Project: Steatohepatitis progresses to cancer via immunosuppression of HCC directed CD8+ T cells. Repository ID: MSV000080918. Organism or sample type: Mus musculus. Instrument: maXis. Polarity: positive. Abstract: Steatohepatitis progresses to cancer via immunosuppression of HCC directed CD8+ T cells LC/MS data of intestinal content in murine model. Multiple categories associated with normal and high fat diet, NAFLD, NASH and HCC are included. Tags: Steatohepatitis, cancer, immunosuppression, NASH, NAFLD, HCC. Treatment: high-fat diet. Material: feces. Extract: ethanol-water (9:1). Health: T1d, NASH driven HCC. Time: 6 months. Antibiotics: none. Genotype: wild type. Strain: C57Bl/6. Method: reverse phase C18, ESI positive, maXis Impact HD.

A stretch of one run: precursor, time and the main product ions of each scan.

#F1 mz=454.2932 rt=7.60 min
-----
(454.2919, 92);
(437.2861, 9);
(436.2796, 28);
(394.2428, 4);
(393.2389, 8);
(314.2769, 15);
(313.2732, 100);
(282.2800, 7);
(216.0607, 4);
(179.0497, 9);
(81.0724, 4)
-----

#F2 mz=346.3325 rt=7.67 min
-----
(346.3305, 100);
(344.3129, 24);
(344.2595, 3);
(329.3276, 9);
(328.3203, 18);
(323.2655, 3);
(314.1719, 5);
(312.3178, 3);
(311.2937, 3);
(310.3034, 10);
(307.6840, 5);
(303.2313, 3);
(301.2922, 3);
(300.2868, 5);
(298.9479, 7);
(293.1732, 6);
(282.2847, 6);
(265.0691, 4);
(264.2636, 4);
(262.2515, 3);
(253.0359, 3);
(252.2701, 3);
(241.0129, 5);
(233.1146, 3);
(207.1039, 3);
(201.0824, 6);
(197.0462, 3);
(185.1652, 4);
(177.0199, 4);
(161.1395, 3);
(151.1455, 3);
(134.1059, 3);
(130.0888, 5);
(90.9799, 4);
(90.0573, 4);
(81.0728, 4)
-----

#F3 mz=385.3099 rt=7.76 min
-----
(385.3094, 100);
(383.2488, 9);
(357.1737, 4);
(340.2851, 5);
(340.1488, 5);
(339.2718, 8);
(329.2487, 4);
(320.2592, 4);
(277.1970, 5);
(261.1740, 5);
(244.0735, 6);
(227.1982, 6);
(217.2003, 5);
(203.1204, 4);
(201.1603, 9);
(191.1400, 5);
(185.0805, 4);
(179.1400, 5);
(177.1642, 4);
(175.1487, 8);
(175.1154, 5);
(173.1327, 9);
(171.1209, 6);
(162.1362, 6);
(161.1354, 6);
(159.1203, 5);
(143.1077, 8);
(135.1168, 14);
(129.0903, 7);
(123.1131, 4);
(120.0892, 5);
(119.0876, 4);
(109.1024, 4);
(109.0655, 5);
(105.0686, 4);
(81.0726, 5)
-----

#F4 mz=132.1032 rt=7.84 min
-----
(132.1021, 89);
(120.0227, 4);
(114.0587, 4);
(98.0189, 4);
(90.9480, 4);
(86.0993, 100)
-----

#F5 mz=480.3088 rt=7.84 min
-----
(480.3067, 100);
(477.3196, 5);
(469.3248, 5);
(463.3416, 5);
(463.2927, 6);
(462.2961, 23);
(461.3499, 3);
(461.2324, 4);
(459.3170, 4);
(444.3540, 3);
(427.3700, 3);
(426.3438, 3);
(425.3403, 7);
(421.2440, 3);
(419.2507, 3);
(353.2019, 3);
(340.2970, 13);
(339.2881, 61);
(339.2336, 4);
(339.1856, 4);
(312.2053, 3);
(308.3011, 13);
(303.2655, 3);
(265.2551, 4);
(256.1456, 3);
(216.0615, 4);
(187.1514, 3);
(184.0722, 9);
(165.0928, 4);
(147.1286, 3);
(142.0240, 7);
(121.1048, 4);
(104.1098, 13);
(86.0982, 5);
(85.0669, 3);
(84.0874, 3)
-----

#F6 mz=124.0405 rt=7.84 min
-----
(124.0406, 100);
(112.0288, 7)
-----

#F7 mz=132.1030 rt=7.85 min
-----
(132.1026, 100);
(86.0985, 95)
-----

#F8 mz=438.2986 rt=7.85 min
-----
(438.2978, 100);
(420.2886, 9);
(419.2513, 1);
(376.3136, 1);
(364.2650, 4);
(335.1945, 2);
(285.2987, 4);
(284.2954, 18);
(268.2910, 2);
(267.2880, 10);
(266.2836, 45);
(259.8886, 2);
(198.0528, 4);
(155.0105, 4);
(142.0292, 3);
(131.0880, 1);
(125.1514, 1);
(86.1020, 1);
(84.0868, 2)
-----

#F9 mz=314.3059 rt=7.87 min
-----
(314.3034, 100);
(307.1380, 5);
(296.2977, 9);
(295.2090, 9);
(291.9009, 6);
(285.1696, 11);
(284.2904, 21);
(283.1613, 16);
(277.2164, 6);
(276.1729, 21);
(275.1983, 6);
(268.3033, 11);
(266.2930, 8);
(258.0452, 12);
(256.0450, 5);
(248.9241, 7);
(245.1894, 6);
(226.2503, 7);
(225.2084, 11);
(216.0901, 9);
(188.0233, 7);
(174.8966, 11);
(173.1174, 8);
(161.1124, 5);
(148.0882, 7);
(142.0164, 8);
(118.9216, 5);
(96.0871, 13)
-----

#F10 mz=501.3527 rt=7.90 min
-----
(501.3554, 100);
(499.3975, 10);
(499.3391, 8);
(499.2948, 13);
(498.4033, 6);
(488.5267, 4);
(459.2370, 12);
(457.3305, 5);
(454.7020, 4);
(450.2677, 6);
(443.2518, 5);
(442.2449, 5);
(429.2483, 7);
(384.3121, 4);
(380.1607, 4);
(377.2858, 5);
(371.2609, 4);
(370.2575, 4);
(362.2151, 4);
(349.0864, 4);
(340.1951, 4);
(333.2802, 5);
(313.2956, 8);
(303.2422, 4);
(297.2421, 5);
(290.1855, 4);
(255.2113, 4);
(243.1298, 4);
(177.1605, 4);
(175.1062, 4);
(173.1326, 4);
(157.1030, 4);
(153.0583, 4);
(128.0788, 4);
(121.0432, 4);
(84.0776, 4)
-----

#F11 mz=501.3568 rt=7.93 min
-----
(501.3578, 100);
(499.3741, 19);
(499.3025, 8);
(498.3244, 3);
(488.2463, 3);
(469.2418, 3);
(468.3165, 3);
(467.2714, 4);
(459.2427, 4);
(441.3479, 3);
(439.3470, 3);
(415.2251, 4);
(405.1822, 4);
(383.1586, 3);
(371.2760, 3);
(329.2922, 3);
(326.2702, 7);
(313.2742, 6);
(313.1423, 3);
(287.2062, 3);
(281.1693, 3);
(270.1100, 2);
(266.2750, 2);
(255.9805, 3);
(251.2119, 2);
(230.1448, 3);
(219.2075, 3);
(213.1107, 2);
(203.1435, 3);
(188.8375, 3);
(187.0347, 3);
(140.0166, 2);
(138.0603, 3);
(133.1037, 5);
(95.0907, 2);
(84.0813, 5)
-----

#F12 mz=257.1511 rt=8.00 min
-----
(257.1511, 100);
(252.2167, 4);
(249.0350, 12);
(246.1229, 5);
(245.1461, 13);
(243.1409, 6);
(242.1237, 8);
(239.2324, 8);
(226.0761, 9);
(209.9813, 10);
(191.1698, 10);
(185.9915, 11);
(167.0248, 9);
(149.1312, 8);
(140.8995, 5);
(123.1148, 9);
(97.0699, 11)
-----

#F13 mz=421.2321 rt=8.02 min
-----
(421.2333, 100);
(419.3025, 5);
(419.2562, 6);
(419.1837, 20);
(405.2957, 4);
(404.7876, 6);
(403.2093, 5);
(401.3072, 9);
(401.2493, 6);
(385.6659, 4);
(385.3462, 4);
(383.3434, 6);
(383.2854, 8);
(383.2153, 5);
(368.2270, 6);
(357.2405, 6);
(338.9725, 5);
(333.1826, 4);
(321.1461, 20);
(321.1045, 7);
(313.2040, 5);
(284.2036, 4);
(277.2017, 4);
(263.0820, 5);
(249.1751, 6);
(241.1983, 4);
(221.0556, 7);
(205.1250, 5);
(185.1346, 4);
(164.9942, 6);
(139.0843, 5);
(137.0219, 4);
(129.1365, 6);
(122.0764, 5);
(119.0823, 4);
(110.1071, 4)
-----

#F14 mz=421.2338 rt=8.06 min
-----
(421.2325, 100);
(419.3197, 11);
(419.2813, 19);
(419.1901, 14);
(410.1901, 12);
(404.2082, 8);
(404.0498, 8);
(403.2996, 8);
(401.3109, 7);
(383.2802, 19);
(331.2159, 12);
(321.1397, 21);
(313.1976, 7);
(301.2275, 7);
(291.1359, 9);
(278.2864, 7);
(277.2899, 6);
(273.1955, 7);
(267.2082, 7);
(241.1867, 9);
(237.1842, 7);
(235.1991, 7);
(221.1530, 7);
(217.1617, 6);
(208.1424, 6);
(201.1380, 8);
(201.0726, 6);
(197.0773, 7);
(195.1535, 6);
(178.1642, 6);
(177.1295, 7);
(159.0799, 7);
(146.9819, 12);
(146.0645, 7);
(124.0775, 7);
(109.1046, 12)
-----

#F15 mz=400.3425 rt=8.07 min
-----
(400.3419, 100);
(398.3047, 3);
(388.2560, 3);
(383.3335, 3);
(369.2022, 3);
(368.6527, 3);
(343.2292, 4);
(341.2655, 8);
(339.2282, 6);
(338.2235, 3);
(299.1607, 4);
(286.1324, 3);
(284.2478, 3);
(283.2639, 8);
(278.2901, 2);
(271.2144, 3);
(270.1532, 2);
(264.2603, 3);
(260.0893, 3);
(249.0208, 3);
(228.0713, 3);
(205.0413, 3);
(201.1208, 3);
(199.0735, 4);
(192.9555, 3);
(188.9721, 3);
(164.1410, 3);
(150.1417, 3);
(146.1053, 2);
(145.1007, 5);
(138.0219, 3);
(109.1038, 5);
(97.0647, 3);
(93.0762, 3);
(85.0311, 21);
(83.0473, 3)
-----

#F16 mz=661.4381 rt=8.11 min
-----
(661.4335, 33);
(659.4521, 6);
(658.4072, 9);
(658.3199, 5);
(642.5483, 6);
(636.6902, 5);
(551.2980, 5);
(533.2706, 5);
(502.7296, 5);
(475.2294, 5);
(449.3176, 4);
(442.4013, 5);
(430.7831, 5);
(411.1470, 5);
(396.7310, 7);
(393.2258, 4);
(389.1852, 12);
(374.2142, 6);
(340.2867, 6);
(339.2910, 22);
(337.2792, 6);
(317.2107, 6);
(291.0044, 5);
(279.0414, 4);
(275.2061, 4);
(256.9482, 4);
(230.1578, 23);
(229.1563, 100);
(227.1802, 6);
(195.1069, 5);
(184.0703, 8);
(181.8624, 5);
(162.0409, 4);
(161.1336, 5);
(155.0092, 9);
(136.1077, 5)
-----

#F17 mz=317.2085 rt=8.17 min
-----
(317.2082, 100);
(305.1863, 20);
(301.2182, 9);
(301.1537, 8);
(283.6851, 13);
(266.1702, 10);
(233.9783, 12);
(229.1376, 11);
(218.0491, 10);
(211.0910, 7);
(194.1610, 12);
(191.0371, 9);
(190.0485, 7);
(166.9779, 8);
(157.1023, 11);
(145.1067, 9);
(138.1291, 10);
(134.0562, 8);
(127.0966, 10);
(121.1597, 8)
-----

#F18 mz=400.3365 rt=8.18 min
-----
(400.3398, 100);
(398.3736, 4);
(397.3244, 5);
(379.7583, 4);
(377.3104, 6);
(360.2921, 11);
(359.2942, 53);
(341.2839, 11);
(323.2729, 20);
(289.2243, 4);
(263.2030, 9);
(259.2067, 4);
(243.2118, 4);
(235.9861, 5);
(229.1945, 10);
(223.1688, 6);
(217.1970, 4);
(209.1450, 4);
(203.1844, 6);
(191.1486, 6);
(189.1647, 8);
(177.1634, 5);
(175.1521, 7);
(163.1518, 6);
(161.1327, 8);
(149.1325, 17);
(147.1156, 7);
(145.1003, 4);
(135.1190, 10);
(121.1017, 7);
(109.0997, 5);
(107.0874, 6);
(96.0966, 4);
(95.0874, 10);
(86.0416, 4);
(85.0310, 32)
-----

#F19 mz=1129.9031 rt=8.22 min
-----
(755.6160, 4);
(754.6093, 13);
(753.6028, 36);
(735.6038, 6);
(360.2984, 25);
(359.2933, 100);
(341.2828, 9);
(323.2735, 6);
(249.1829, 3);
(245.2250, 4);
(231.2125, 4);
(209.1543, 5);
(177.1650, 4);
(163.1510, 3)
-----

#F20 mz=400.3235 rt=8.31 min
-----
(385.2460, 14);
(380.2520, 30);
(377.3072, 14);
(360.2969, 16);
(359.2934, 100);
(323.2729, 31);
(308.1651, 14);
(303.2375, 14);
(297.1593, 21);
(295.2387, 21);
(291.2427, 20);
(265.1995, 19);
(243.0961, 16);
(239.2416, 18);
(235.1700, 16);
(233.1874, 15);
(226.9510, 16);
(215.1677, 14);
(209.1548, 38);
(207.1374, 17);
(207.0893, 15);
(204.0983, 17);
(203.1857, 38);
(195.1339, 16);
(181.1000, 19);
(175.1514, 15);
(166.0539, 39);
(163.1476, 41);
(163.1175, 19);
(161.1383, 24);
(149.1378, 15);
(132.0871, 18);
(107.0893, 15);
(97.0965, 17);
(95.0867, 36);
(83.0872, 17)
-----

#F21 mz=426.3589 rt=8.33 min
-----
(426.3574, 100);
(367.2778, 3);
(357.2364, 1);
(311.2319, 1);
(297.2025, 1);
(247.2431, 2);
(212.1536, 1);
(181.0007, 1);
(157.1339, 1);
(153.1243, 1);
(149.0981, 3);
(144.1025, 3);
(135.1254, 1);
(121.1047, 2);
(111.1156, 1);
(111.0842, 1);
(85.0306, 26);
(83.0894, 2)
-----

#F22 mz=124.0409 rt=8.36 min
-----
(124.0405, 100);
(113.9650, 7);
(100.0337, 6);
(96.0457, 3);
(84.0481, 6)
-----

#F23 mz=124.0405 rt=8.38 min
-----
(124.0412, 100);
(96.0429, 3);
(84.9628, 7);
(80.0499, 5)
-----

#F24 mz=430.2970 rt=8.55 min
-----
(430.2980, 64);
(428.3739, 7);
(428.2824, 5);
(428.2205, 6);
(412.2962, 6);
(409.2320, 5);
(375.2398, 5);
(368.3028, 6);
(367.2991, 20);
(366.2999, 100);
(365.3215, 6);
(358.2318, 7);
(355.2133, 7);
(345.2398, 5);
(339.2239, 12);
(325.3281, 16);
(324.3191, 7);
(321.2951, 6);
(292.2616, 7);
(283.1832, 5);
(279.1538, 7);
(264.2583, 6);
(253.1205, 4);
(184.0715, 7);
(171.0353, 6);
(167.0582, 6);
(166.0531, 86);
(163.1504, 5);
(151.0276, 6);
(149.0972, 20);
(149.0264, 18);
(132.1055, 16);
(120.0519, 4);
(100.9778, 7);
(92.0128, 6);
(88.0437, 4)
-----

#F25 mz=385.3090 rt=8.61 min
-----
(385.3101, 100);
(383.2663, 6);
(375.2404, 5);
(368.3576, 6);
(367.2905, 10);
(359.6926, 6);
(357.2321, 17);
(342.3788, 5);
(339.2699, 13);
(339.2188, 8);
(275.2006, 7);
(269.2352, 5);
(257.2323, 8);
(249.2175, 8);
(243.1768, 5);
(231.0670, 6);
(229.1540, 8);
(224.1741, 5);
(215.1767, 13);
(211.1579, 5);
(201.1687, 13);
(197.1906, 7);
(189.1648, 9);
(187.1507, 13);
(177.0900, 7);
(175.1491, 12);
(169.1244, 6);
(163.1188, 5);
(161.1370, 6);
(159.1174, 5);
(153.0238, 6);
(149.0414, 6);
(135.1195, 5);
(95.0888, 8);
(90.0280, 7);
(81.0747, 5)
-----

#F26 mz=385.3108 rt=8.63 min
-----
(385.3081, 100);
(383.1876, 5);
(368.7395, 4);
(360.2350, 5);
(358.2397, 7);
(357.2303, 10);
(356.1436, 5);
(341.2499, 5);
(339.2197, 10);
(338.6783, 4);
(337.6909, 5);
(335.0586, 4);
(298.3240, 5);
(297.2740, 5);
(289.2443, 6);
(277.2164, 6);
(275.1989, 5);
(263.2081, 7);
(258.7886, 5);
(257.2149, 4);
(255.1152, 5);
(235.1641, 5);
(219.0913, 4);
(215.1777, 10);
(203.1803, 6);
(197.1431, 4);
(195.1795, 5);
(189.1629, 8);
(181.1229, 4);
(161.1305, 7);
(157.1071, 4);
(147.1171, 8);
(135.1196, 6);
(117.0726, 8);
(109.1027, 5);
(93.0666, 5)
-----

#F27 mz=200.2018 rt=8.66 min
-----
(200.1982, 100);
(178.1226, 16);
(176.9702, 20);
(158.0135, 9);
(135.9628, 8);
(109.1056, 10);
(97.0997, 15)
-----

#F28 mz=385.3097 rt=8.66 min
-----
(385.3051, 100);
(375.2398, 17);
(368.3367, 15);
(367.3469, 19);
(360.2413, 11);
(357.2297, 32);
(350.2188, 12);
(339.7919, 14);
(339.2199, 43);
(324.3286, 11);
(322.1981, 18);
(275.1997, 20);
(271.2024, 12);
(268.1456, 12);
(267.1698, 11);
(263.2157, 13);
(255.1418, 11);
(249.2077, 17);
(236.1545, 16);
(203.1778, 20);
(189.1647, 11);
(188.1604, 12);
(185.0542, 11);
(183.1064, 13);
(175.1484, 12);
(163.1471, 16);
(161.1351, 30);
(159.1167, 21);
(137.1294, 17);
(135.1150, 21);
(126.0430, 24);
(121.0994, 13);
(119.0881, 12);
(109.1005, 11);
(101.0629, 14);
(81.0738, 18)
-----

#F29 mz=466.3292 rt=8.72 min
-----
(466.3292, 100);
(464.3535, 1);
(464.2824, 2);
(463.4054, 1);
(449.3301, 1);
(448.3904, 1);
(448.3174, 6);
(447.3478, 2);
(447.3097, 1);
(445.3327, 1);
(440.2087, 1);
(437.7243, 1);
(428.3184, 1);
(425.3024, 1);
(424.2890, 2);
(423.2803, 3);
(418.9510, 1);
(393.2971, 1);
(392.2939, 2);
(326.2266, 1);
(313.3333, 2);
(312.3274, 9);
(298.0417, 1);
(297.2489, 1);
(295.3177, 7);
(294.3151, 29);
(250.1905, 1);
(235.1693, 1);
(198.0532, 3);
(177.1630, 1);
(177.1340, 1);
(155.0140, 3);
(142.0298, 2);
(97.1059, 1);
(89.0622, 2);
(83.0914, 2)
-----

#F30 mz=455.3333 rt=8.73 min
-----
(455.3320, 100);
(453.2912, 7);
(453.1446, 5);
(437.3122, 3);
(408.1775, 4);
(373.2943, 4);
(350.2202, 5);
(328.2719, 4);
(323.2270, 4);
(305.2052, 4);
(285.0868, 4);
(276.1642, 4);
(275.2102, 4);
(273.1912, 4);
(262.1726, 3);
(261.1475, 4);
(245.1956, 4);
(237.1576, 4);
(237.1091, 4);
(222.7804, 3);
(213.9650, 3);
(211.2076, 3);
(192.0286, 3);
(188.1548, 4);
(185.1646, 3);
(175.1485, 4);
(175.1139, 4);
(161.1024, 4);
(160.1104, 3);
(145.1005, 3);
(138.1338, 5);
(138.1153, 4);
(115.0429, 5);
(93.0739, 3);
(85.0316, 4);
(81.0738, 3)
-----

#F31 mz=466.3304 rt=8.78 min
-----
(466.3288, 100);
(463.3333, 9);
(463.2877, 8);
(456.3354, 5);
(448.3170, 9);
(445.3495, 4);
(429.3369, 8);
(423.2946, 7);
(415.2452, 5);
(413.6757, 5);
(401.3347, 5);
(376.3085, 5);
(367.2918, 5);
(331.2242, 5);
(313.3313, 6);
(312.3249, 14);
(311.1773, 4);
(302.2513, 7);
(295.3221, 7);
(294.3159, 54);
(286.2301, 5);
(283.1713, 6);
(239.1703, 5);
(217.1584, 6);
(207.1385, 5);
(205.1590, 9);
(169.1010, 7);
(161.1299, 4);
(159.1707, 4);
(151.0184, 5);
(147.0846, 4);
(142.0271, 5);
(132.1012, 7);
(112.0336, 4);
(109.1063, 5);
(89.0634, 5)
-----

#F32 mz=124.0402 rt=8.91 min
-----
(124.0911, 46);
(124.0404, 100);
(124.0194, 4);
(123.0914, 14);
(123.0556, 20)
-----

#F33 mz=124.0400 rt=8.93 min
-----
(124.0407, 100);
(119.0275, 5)
-----

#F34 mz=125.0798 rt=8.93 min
-----
(100.9507, 100);
(84.9623, 86);
(80.0516, 69);
(78.0368, 90)
-----

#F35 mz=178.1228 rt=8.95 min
-----
(178.1206, 100);
(164.0804, 10);
(156.9902, 9);
(125.0208, 9);
(116.0029, 8)
-----

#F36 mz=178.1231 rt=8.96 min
-----
(178.1216, 100);
(149.0181, 7);
(139.0190, 8);
(135.9242, 5);
(131.0025, 7);
(119.0518, 31);
(107.0511, 7);
(95.0722, 9);
(91.0583, 6)
-----

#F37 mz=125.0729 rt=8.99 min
-----
(104.0404, 76);
(97.0322, 82);
(84.9662, 100);
(78.0360, 53)
-----

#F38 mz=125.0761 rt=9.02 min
-----
(120.9834, 100);
(116.9706, 53);
(84.9627, 70)
-----

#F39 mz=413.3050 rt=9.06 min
-----
(413.3087, 100);
(411.2851, 14);
(411.2447, 11);
(399.3261, 7);
(384.3332, 13);
(380.2788, 11);
(371.7647, 11);
(371.4589, 8);
(371.2734, 12);
(370.7002, 6);
(367.2926, 8);
(362.2626, 13);
(359.1943, 7);
(339.2312, 14);
(329.1965, 8);
(319.1947, 9);
(283.1813, 7);
(258.0406, 8);
(253.1396, 9);
(233.1510, 7);
(223.0692, 7);
(215.1431, 8);
(187.1224, 6);
(184.0755, 7);
(177.1624, 7);
(164.1049, 8);
(161.1006, 7);
(159.1184, 12);
(151.1105, 6);
(137.0637, 9);
(135.1163, 12);
(109.1066, 12);
(107.0863, 9);
(101.0837, 8);
(97.0948, 7);
(97.0666, 12)
-----

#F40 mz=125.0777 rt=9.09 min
-----
(84.9605, 100);
(84.0571, 61);
(83.0616, 41);
(82.9977, 78)
-----
